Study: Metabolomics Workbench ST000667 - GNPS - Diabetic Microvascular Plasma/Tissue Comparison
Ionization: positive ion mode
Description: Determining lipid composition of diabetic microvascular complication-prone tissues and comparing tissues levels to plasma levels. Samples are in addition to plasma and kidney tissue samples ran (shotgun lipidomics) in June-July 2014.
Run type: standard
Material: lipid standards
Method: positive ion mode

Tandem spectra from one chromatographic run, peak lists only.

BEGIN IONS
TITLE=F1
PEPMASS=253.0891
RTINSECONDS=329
59.0630 46
88.9358 3
116.9683 86
134.9778 8
152.9894 4
195.0365 100
253.0924 12
END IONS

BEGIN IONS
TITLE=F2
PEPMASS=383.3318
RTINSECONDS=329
81.0712 3
83.0867 3
97.1030 2
135.1151 3
325.2809 4
331.3398 6
349.3484 11
365.3283 2
366.3712 100
383.3296 73
END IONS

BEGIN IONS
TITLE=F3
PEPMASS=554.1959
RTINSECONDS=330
222.0909 14
223.0660 29
225.0605 15
267.9948 13
281.0544 27
283.0508 25
299.0825 20
343.0131 24
355.0720 56
356.0699 22
357.0706 100
371.0982 71
373.0964 70
430.0945 13
431.0775 20
447.1231 31
495.2494 14
554.1925 86
END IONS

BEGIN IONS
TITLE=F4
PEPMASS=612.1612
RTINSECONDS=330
207.0315 7
223.0630 22
225.0440 3
266.9980 8
281.0508 60
297.0827 38
299.0619 16
355.0691 77
371.0998 10
373.0807 6
400.9852 2
415.0352 2
489.0555 2
505.0847 3
595.1354 13
612.1616 100
END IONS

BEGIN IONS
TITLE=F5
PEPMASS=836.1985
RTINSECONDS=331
223.0628 7
281.0535 7
341.0243 4
355.0697 32
400.9839 8
415.0308 4
429.0884 12
431.0652 6
447.1063 5
475.0062 11
489.0589 12
505.0899 11
549.0196 4
563.0722 14
579.1055 21
653.1276 15
801.1622 28
836.1979 100
END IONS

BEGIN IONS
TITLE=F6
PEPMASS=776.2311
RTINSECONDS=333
223.0628 9
266.9980 7
281.0505 21
285.0087 2
297.0812 9
299.0606 4
341.0173 20
355.0693 54
359.0280 3
371.1007 58
389.1106 4
415.0363 4
429.0874 31
445.1184 33
503.1062 22
519.1359 8
741.1919 23
776.2291 100
END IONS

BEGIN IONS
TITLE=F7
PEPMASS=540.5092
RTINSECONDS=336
59.0633 29
89.0596 7
89.0691 4
133.0836 11
177.1087 22
195.0403 3
221.1340 5
282.0486 15
283.0603 22
293.2656 6
298.0863 4
327.1974 100
464.4516 2
480.2414 2
480.3434 2
505.4484 7
523.4194 26
540.5018 77
END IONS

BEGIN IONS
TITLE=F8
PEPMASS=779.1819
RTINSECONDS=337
281.0513 41
355.0704 74
356.0714 87
357.0690 92
358.0687 63
371.1016 74
372.1024 96
373.1000 100
374.1006 70
430.0900 45
431.0877 54
432.0882 52
446.1219 52
447.1181 57
448.1192 58
505.1062 36
506.1060 50
744.1939 98
END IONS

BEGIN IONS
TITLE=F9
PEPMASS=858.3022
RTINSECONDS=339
100.1120 9
135.0614 3
197.0771 2
353.0403 8
354.0362 4
463.0054 2
522.9651 4
534.9703 25
596.9844 17
659.0036 2
673.0550 9
685.0551 47
735.0676 3
751.0743 2
751.1141 5
763.1186 3
798.1519 27
858.3115 100
END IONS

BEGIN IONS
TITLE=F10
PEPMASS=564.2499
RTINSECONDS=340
133.0640 7
147.0675 2
161.0964 100
178.1252 2
281.0508 34
297.0814 35
299.0645 7
369.1212 13
387.1329 11
404.1535 3
475.9990 3
529.2170 3
547.3351 2
564.2463 79
END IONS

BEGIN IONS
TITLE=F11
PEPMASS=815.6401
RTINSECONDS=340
59.0633 81
107.9745 7
621.5778 9
629.8546 35
696.4626 18
720.1035 38
746.5113 10
755.2805 38
755.3212 10
755.4472 38
755.4977 38
755.5306 29
780.2424 10
797.4832 20
798.2266 30
815.6306 100
END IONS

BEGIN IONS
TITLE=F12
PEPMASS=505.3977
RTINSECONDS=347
59.0633 100
116.9738 5
150.0289 11
195.0370 30
241.1334 3
339.0025 8
342.9742 8
356.9279 4
380.9905 17
384.9012 17
400.9781 18
444.9434 14
444.9907 38
447.3419 72
505.3936 64
END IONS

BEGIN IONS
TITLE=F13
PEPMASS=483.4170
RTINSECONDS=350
59.0632 34
89.0609 3
133.0852 5
134.0876 2
195.0339 2
214.9900 2
233.0002 2
270.2766 3
270.2899 3
283.1754 16
284.1760 8
318.9991 2
323.1264 2
340.9764 3
379.0236 2
422.9406 4
466.3814 9
483.4119 100
END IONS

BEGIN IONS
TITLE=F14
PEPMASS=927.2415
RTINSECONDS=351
223.0640 4
281.0517 4
282.0476 2
299.0657 2
341.0169 2
355.0721 16
356.0713 11
371.1013 14
372.1031 12
429.0894 6
430.0903 7
445.1198 7
446.1195 7
447.1049 3
504.1076 2
521.1147 3
522.1202 3
927.2533 100
END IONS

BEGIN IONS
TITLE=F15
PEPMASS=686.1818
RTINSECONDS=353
207.0326 3
223.0629 12
266.9990 12
281.0511 20
285.0106 3
297.0829 9
299.0620 4
341.0181 9
355.0709 100
371.1022 83
373.0815 5
429.0893 18
445.1212 9
669.1547 2
686.1831 99
END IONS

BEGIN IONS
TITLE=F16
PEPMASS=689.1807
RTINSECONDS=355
266.9992 4
281.0495 4
282.0531 4
283.0476 5
284.0514 4
299.0807 4
355.0695 15
356.0682 19
357.0674 25
358.0675 20
371.1027 10
372.1005 19
373.0987 19
374.0975 15
431.0876 4
432.0860 6
672.1505 3
689.1813 100
END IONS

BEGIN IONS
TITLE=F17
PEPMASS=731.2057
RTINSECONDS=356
59.0626 11
430.0897 7
432.0828 8
476.0031 6
545.0692 6
546.8235 6
610.8755 7
642.9033 5
650.9026 7
654.1202 5
654.1436 9
654.1797 9
668.9854 9
669.1927 5
686.8964 7
696.1466 10
696.1738 14
731.2133 100
END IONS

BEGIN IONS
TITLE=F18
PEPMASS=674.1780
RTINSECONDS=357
223.0643 8
281.0487 10
341.0166 9
355.0680 10
357.0689 10
371.1068 8
400.9859 28
475.0017 18
489.0530 35
551.0760 8
563.0756 17
565.0782 8
567.0744 5
567.1008 25
579.1068 14
657.1337 7
657.1594 6
674.1739 100
END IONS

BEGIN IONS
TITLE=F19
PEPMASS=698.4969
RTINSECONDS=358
119.0873 9
267.2651 10
309.1311 6
309.1398 6
355.0660 5
413.3248 42
429.0953 5
457.1720 5
529.3788 4
529.3990 14
547.3989 81
591.1946 8
603.1400 8
638.0159 13
638.2726 11
681.4252 12
681.4714 100
698.5057 64
END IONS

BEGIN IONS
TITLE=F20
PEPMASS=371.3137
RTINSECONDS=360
59.0622 100
116.9675 72
129.0542 34
147.0629 9
195.0349 90
232.9842 21
268.2647 16
268.9504 15
284.9977 9
285.9037 12
293.0006 56
295.0122 9
310.9889 8
311.0099 45
312.9807 9
329.0003 44
353.9331 12
355.0731 10
END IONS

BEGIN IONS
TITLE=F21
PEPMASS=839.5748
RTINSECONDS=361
579.5340 100
804.1636 5
822.5508 12
839.5749 15
END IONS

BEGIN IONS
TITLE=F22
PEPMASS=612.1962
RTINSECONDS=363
207.0375 5
221.0861 14
223.0613 10
281.0514 35
297.0796 5
299.0732 7
324.9857 5
341.0178 23
355.0711 62
371.1039 16
415.0302 7
415.0749 7
429.0900 38
431.1129 9
503.1081 20
551.8766 11
595.1469 9
612.1942 100
END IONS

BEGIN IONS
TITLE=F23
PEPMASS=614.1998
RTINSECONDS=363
223.0703 15
267.0031 19
281.0544 18
283.0532 30
341.0199 47
343.0068 27
355.0659 29
356.0739 19
357.0711 20
372.0918 24
429.0858 40
431.0834 21
431.0954 15
505.1012 25
547.7485 24
579.3797 30
597.3704 20
614.2064 100
END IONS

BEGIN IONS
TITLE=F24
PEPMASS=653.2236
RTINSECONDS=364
59.0622 22
59.0707 6
355.0666 11
355.0858 6
356.0717 34
486.8882 18
488.9480 7
498.8931 14
504.8624 5
530.8619 14
548.9714 19
549.0375 19
578.1506 68
592.9839 16
653.2224 100
END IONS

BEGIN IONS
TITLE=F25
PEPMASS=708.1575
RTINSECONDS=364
135.0636 9
197.0788 7
283.0503 7
356.0697 7
357.0657 13
359.0659 7
373.1004 19
374.0986 12
375.1021 10
384.9522 7
400.9819 19
402.9680 6
433.0818 5
447.1226 9
449.1218 6
462.9995 49
525.0201 10
613.0845 100
END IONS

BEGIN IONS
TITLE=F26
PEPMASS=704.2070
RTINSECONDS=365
73.0475 1
207.0313 3
223.0630 13
225.0580 2
266.9987 8
281.0498 12
285.0080 2
297.0821 6
299.0623 3
341.0177 15
355.0701 54
359.0298 2
371.1008 62
373.0899 1
429.0871 16
445.1188 25
704.2078 100
END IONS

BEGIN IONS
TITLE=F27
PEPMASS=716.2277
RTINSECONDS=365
221.0843 2
223.0613 3
237.0794 14
266.9992 6
281.0491 9
285.0110 3
297.0848 4
299.0659 3
341.0168 20
355.0698 42
359.0236 3
371.1021 34
429.0873 42
445.1185 18
651.1441 4
667.1722 17
681.1871 9
716.2261 100
END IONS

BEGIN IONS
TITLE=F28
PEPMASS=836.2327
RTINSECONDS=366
221.0828 2
266.9966 3
281.0501 7
297.0793 2
341.0178 7
355.0690 33
371.0995 11
415.0343 3
429.0893 18
445.1153 7
475.0042 4
503.1038 6
563.0767 7
577.1233 4
579.1060 3
799.1770 3
801.1638 26
836.2292 100
END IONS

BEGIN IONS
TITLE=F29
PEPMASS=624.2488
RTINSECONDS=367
133.0691 3
147.0817 31
161.0956 18
266.9953 6
281.0525 13
297.0777 5
299.0598 6
355.0710 45
371.0606 6
371.1014 17
372.0541 3
429.0963 6
443.1347 5
443.1550 8
517.1530 4
517.1727 12
607.2158 3
624.2487 100
END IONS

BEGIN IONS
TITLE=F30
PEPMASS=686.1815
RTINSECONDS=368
207.0317 3
223.0638 12
266.9992 13
281.0517 19
285.0096 4
297.0830 10
299.0623 3
341.0174 4
355.0705 100
371.1017 87
373.0804 6
429.0886 10
669.1569 3
686.1816 53
END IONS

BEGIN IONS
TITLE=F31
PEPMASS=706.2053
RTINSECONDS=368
266.9983 10
281.0475 8
283.0572 6
355.0691 24
356.0745 8
357.0715 21
371.0990 17
372.1044 14
373.1036 23
431.0851 5
445.1123 5
446.1239 5
447.1127 10
447.1314 7
627.9979 8
629.9953 27
689.0961 5
706.2092 100
END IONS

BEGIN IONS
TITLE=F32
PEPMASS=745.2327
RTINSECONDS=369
59.0609 2
59.0655 9
294.2754 4
341.0219 3
477.7923 14
516.5145 3
534.5004 5
534.5297 11
535.5286 10
551.4510 3
556.5014 100
678.2949 4
680.4984 83
680.5334 5
739.5575 7
739.5861 17
739.6008 4
END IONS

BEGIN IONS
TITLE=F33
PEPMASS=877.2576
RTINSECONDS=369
59.0616 4
517.2974 4
517.3152 4
680.5113 9
690.1469 3
704.1185 4
739.5718 28
755.5161 6
755.5536 8
815.4781 2
815.5641 16
816.5538 12
816.5840 12
817.5588 37
817.5990 5
846.0815 14
847.0545 4
877.2632 100
END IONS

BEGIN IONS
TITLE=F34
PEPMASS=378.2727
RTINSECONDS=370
104.1061 6
118.9225 2
162.9463 31
180.9573 5
184.0775 6
240.0264 5
256.9671 12
257.9712 6
259.9376 2
264.2637 19
274.2563 4
282.9840 4
317.9659 3
318.0012 3
369.2660 25
369.2785 8
369.2983 4
378.2749 100
END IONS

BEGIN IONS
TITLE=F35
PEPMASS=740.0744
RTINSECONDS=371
146.9813 3
516.5123 2
556.5042 69
557.5079 8
680.4958 100
681.4984 15
740.0724 8
END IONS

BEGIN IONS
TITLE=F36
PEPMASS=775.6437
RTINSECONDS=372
184.0734 27
717.5875 100
775.6403 13
END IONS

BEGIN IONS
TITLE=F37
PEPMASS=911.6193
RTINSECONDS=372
184.0730 18
717.5878 100
911.6155 22
END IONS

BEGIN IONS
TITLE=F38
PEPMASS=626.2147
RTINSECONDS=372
161.0939 6
207.0317 7
223.0616 24
225.0435 4
267.0014 16
268.9785 4
281.0528 31
297.0761 14
299.0627 4
341.0206 24
355.0725 68
371.1016 76
429.0873 21
445.1216 37
445.1460 2
459.1413 6
519.1319 14
626.2151 100
END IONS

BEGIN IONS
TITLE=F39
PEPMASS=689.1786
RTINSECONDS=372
223.0637 8
225.0611 6
281.0504 10
282.0511 10
283.0495 9
284.0487 6
299.0786 7
355.0703 18
356.0699 28
357.0680 31
358.0675 26
371.1002 10
372.1006 17
373.0982 20
374.0996 18
432.0884 8
672.1573 6
689.1802 100
END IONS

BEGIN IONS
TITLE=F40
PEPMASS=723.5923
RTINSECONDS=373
516.5142 2
534.5240 2
540.5302 12
558.5369 1
664.5243 30
721.2750 1
723.5960 100
END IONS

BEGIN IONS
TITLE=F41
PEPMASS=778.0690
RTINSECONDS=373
184.0725 15
185.0750 8
355.0703 9
371.1027 8
373.0933 8
431.0914 11
556.4950 9
680.4964 11
681.5045 11
718.5927 12
719.5942 68
739.5707 34
740.5698 12
740.5870 9
747.5512 10
748.0563 22
757.2159 6
778.0692 100
END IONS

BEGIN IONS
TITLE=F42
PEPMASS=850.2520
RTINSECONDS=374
221.0844 6
223.0636 16
266.9996 13
281.0514 32
297.0828 18
299.0618 8
341.0184 31
355.0698 92
359.0283 7
371.1009 100
415.0365 9
429.0886 59
445.1198 73
503.1073 26
519.1385 17
577.1260 13
815.2123 48
850.2472 72
END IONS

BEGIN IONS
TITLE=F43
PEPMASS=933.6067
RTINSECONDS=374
100.1134 5
341.0158 2
355.0703 4
429.0840 3
556.5034 5
680.4974 12
739.5707 100
873.1696 4
873.5054 3
913.5227 3
933.6074 14
END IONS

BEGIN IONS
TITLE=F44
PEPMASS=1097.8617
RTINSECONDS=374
556.4983 5
680.4915 11
680.5267 4
708.9415 2
709.8985 4
709.9348 3
739.5680 100
740.5792 9
903.9318 13
973.1319 3
1035.5714 3
1097.8660 69
END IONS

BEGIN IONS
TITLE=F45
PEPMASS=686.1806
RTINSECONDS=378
207.0326 6
223.0641 21
225.0435 4
266.9996 9
281.0522 36
285.0099 2
297.0829 18
299.0622 6
341.0189 9
355.0710 91
371.1023 57
373.0819 8
429.0894 25
445.1209 4
447.0983 3
669.1586 4
686.1827 100
END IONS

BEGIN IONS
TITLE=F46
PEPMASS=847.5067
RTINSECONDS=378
59.0641 9
356.0752 8
429.0948 35
430.0879 39
489.0579 6
574.1397 22
652.1419 13
680.5068 3
796.1737 7
796.2053 100
812.2094 13
812.2278 73
END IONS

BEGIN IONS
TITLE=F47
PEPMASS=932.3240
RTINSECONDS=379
100.1139 6
135.0644 4
427.0626 3
477.0534 4
534.9603 6
596.9838 5
608.9897 18
658.9985 5
670.9997 10
673.0361 4
739.5560 4
747.0611 7
759.0674 45
825.0843 4
871.1545 3
872.1655 15
897.1341 5
932.3222 100
END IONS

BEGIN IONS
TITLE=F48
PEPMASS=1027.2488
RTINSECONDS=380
116.9673 6
195.0355 100
886.8915 2
965.2892 2
974.2990 6
1023.9207 4
1027.2452 55
END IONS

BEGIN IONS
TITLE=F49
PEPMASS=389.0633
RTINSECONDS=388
116.9679 27
134.9786 4
152.9905 2
195.0361 100
329.0074 2
371.0552 19
389.0654 6
END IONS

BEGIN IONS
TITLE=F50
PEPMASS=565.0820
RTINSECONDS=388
116.9680 3
195.0367 28
268.9498 4
310.9971 5
329.0083 14
353.0437 2
371.0560 100
565.0826 14
END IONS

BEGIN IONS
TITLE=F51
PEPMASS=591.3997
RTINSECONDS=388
59.0630 10
427.0145 5
427.0226 3
445.0149 3
448.9896 8
530.9815 5
533.3518 100
591.3981 20
END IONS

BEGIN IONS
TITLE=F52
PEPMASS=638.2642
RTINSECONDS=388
133.0670 15
161.0974 70
281.0531 6
281.0744 6
297.0809 7
299.0599 11
355.0862 31
371.0824 2
371.1091 33
638.2683 100
END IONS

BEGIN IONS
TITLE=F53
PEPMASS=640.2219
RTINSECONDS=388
161.0943 47
162.0999 8
267.0006 7
283.0512 10
324.9846 22
341.0229 17
355.0623 17
355.0786 8
356.0726 12
373.1147 16
429.0818 17
459.1313 60
459.1454 20
473.1551 13
533.1470 100
533.1673 12
621.1914 31
END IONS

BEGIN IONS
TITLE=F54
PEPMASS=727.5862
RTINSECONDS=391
59.0629 14
195.0368 7
253.0884 15
430.0887 1
456.1371 2
533.3463 6
533.3806 1
669.3250 2
692.2877 2
727.5803 100
END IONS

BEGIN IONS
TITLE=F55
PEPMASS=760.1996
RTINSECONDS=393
207.0319 1
223.0627 8
266.9989 7
281.0513 12
285.0103 1
297.0828 4
299.0625 2
341.0184 13
355.0709 54
359.0277 2
371.1019 57
373.0805 3
429.0893 22
445.1211 22
447.0967 2
503.1089 2
760.2007 100
END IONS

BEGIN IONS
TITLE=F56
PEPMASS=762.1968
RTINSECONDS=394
223.0643 4
281.0515 5
283.0495 3
341.0178 5
343.0154 4
355.0702 21
356.0703 12
357.0679 20
371.1010 22
372.1024 11
373.0991 22
429.0878 5
430.0893 4
431.0870 10
445.1194 6
446.1219 4
447.1176 10
762.1995 100
END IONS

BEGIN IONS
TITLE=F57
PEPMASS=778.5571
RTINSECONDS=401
221.0465 4
223.0634 11
266.9994 10
281.0503 22
297.0858 11
299.0655 4
341.0158 24
355.0681 76
371.1001 84
373.0991 5
429.0907 37
445.1194 51
447.1234 4
473.3358 4
519.1360 12
579.5310 100
743.6203 10
778.5573 15
END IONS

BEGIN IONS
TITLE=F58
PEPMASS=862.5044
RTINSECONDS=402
431.0888 3
445.2045 12
463.2093 5
532.2294 31
715.4554 72
733.4580 2
802.4857 100
820.4991 9
827.2429 51
845.2430 4
862.5096 10
END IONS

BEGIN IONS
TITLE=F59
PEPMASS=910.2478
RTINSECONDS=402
221.0849 2
223.0612 2
266.9987 2
281.0487 5
341.0155 4
355.0689 20
371.0999 7
415.0322 3
429.0869 18
445.1202 3
489.0515 2
503.1057 4
549.0161 2
563.0851 4
637.0949 5
653.1212 3
875.1755 20
910.2422 100
END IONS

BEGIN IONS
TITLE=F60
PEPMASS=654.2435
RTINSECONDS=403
103.0534 7
399.1380 21
473.1467 100
473.1774 9
547.1393 6
547.1686 69
654.2395 70
END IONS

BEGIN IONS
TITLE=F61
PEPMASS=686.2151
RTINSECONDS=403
207.0311 3
223.0646 9
266.9958 8
268.9758 3
281.0522 25
297.0807 6
299.0613 4
341.0177 11
355.0703 56
359.0200 3
371.1024 30
429.0863 22
445.1213 12
447.1057 3
503.1151 6
505.0840 3
579.1006 5
686.2128 100
END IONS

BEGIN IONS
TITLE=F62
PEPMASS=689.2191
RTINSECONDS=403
281.0508 58
282.0549 22
283.0486 31
341.0172 18
355.0646 40
356.0736 100
357.0686 97
358.0745 37
371.0951 19
372.1014 65
373.0952 75
374.0898 19
374.1101 23
430.0919 53
432.0926 44
454.9728 31
504.1073 72
672.4129 25
END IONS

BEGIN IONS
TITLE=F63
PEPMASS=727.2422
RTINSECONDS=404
59.0627 21
430.0886 8
536.9102 4
727.2512 100
END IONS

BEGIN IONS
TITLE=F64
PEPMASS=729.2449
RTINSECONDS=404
59.0642 32
89.0614 5
429.0955 3
580.9358 10
653.1783 14
712.1922 11
729.2401 100
END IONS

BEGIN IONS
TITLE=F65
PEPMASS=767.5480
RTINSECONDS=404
328.2906 3
341.2959 5
579.5330 3
580.5402 38
581.5433 32
582.5457 100
736.1849 3
767.5543 96
END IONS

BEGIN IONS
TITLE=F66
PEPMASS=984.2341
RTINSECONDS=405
281.0495 5
341.0189 3
355.0705 19
371.1013 9
415.0355 5
429.0927 13
445.1176 3
474.9973 2
489.0546 6
503.1125 5
505.0879 4
563.0758 4
579.1019 6
637.0966 2
653.1214 3
711.1086 4
949.1964 17
984.2371 100
END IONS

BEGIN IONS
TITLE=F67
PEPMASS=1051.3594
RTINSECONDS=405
59.0625 4
980.3840 1
989.3751 1
991.4203 3
1051.3667 100
END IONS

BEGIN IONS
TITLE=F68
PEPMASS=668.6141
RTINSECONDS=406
283.2630 13
311.2949 14
666.4272 1
668.6166 100
END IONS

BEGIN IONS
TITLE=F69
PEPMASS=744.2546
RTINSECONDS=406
149.0407 2
221.0945 2
266.9960 12
268.9815 3
281.0492 9
281.0663 3
297.0764 7
341.0165 32
355.0689 53
359.0371 4
371.1005 33
415.0432 6
429.0875 79
445.1213 23
489.0529 5
667.1736 38
744.2614 100
END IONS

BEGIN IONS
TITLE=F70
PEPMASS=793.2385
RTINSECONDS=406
217.0202 4
358.0625 9
371.1013 14
372.1099 7
373.0906 7
374.0993 5
445.1235 5
448.1106 8
504.1064 5
505.0860 5
506.0872 3
580.5370 9
650.9357 6
706.5043 19
758.2209 3
793.2496 100
END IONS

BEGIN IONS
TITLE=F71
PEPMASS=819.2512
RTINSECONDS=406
59.0638 14
819.2623 100
END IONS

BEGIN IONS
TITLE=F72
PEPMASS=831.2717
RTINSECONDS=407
59.0625 20
355.0944 8
367.1182 4
619.0027 10
813.0577 29
831.2594 100
END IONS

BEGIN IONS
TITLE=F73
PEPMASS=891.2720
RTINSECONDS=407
59.0612 6
221.0818 7
283.0537 9
341.0220 7
355.0647 10
355.0814 9
356.0746 7
357.0713 8
371.1136 5
429.0911 30
430.0909 12
431.0902 24
505.0991 4
652.1317 4
787.1185 9
831.4956 24
874.2828 4
891.2691 100
END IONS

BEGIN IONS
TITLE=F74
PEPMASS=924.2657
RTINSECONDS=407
221.0839 6
223.0635 12
266.9986 11
281.0511 27
297.0823 12
341.0174 30
355.0690 77
359.0274 7
371.1003 100
415.0362 7
429.0875 89
445.1191 75
503.1062 20
519.1379 19
577.1234 6
651.1431 8
889.2301 55
924.2654 96
END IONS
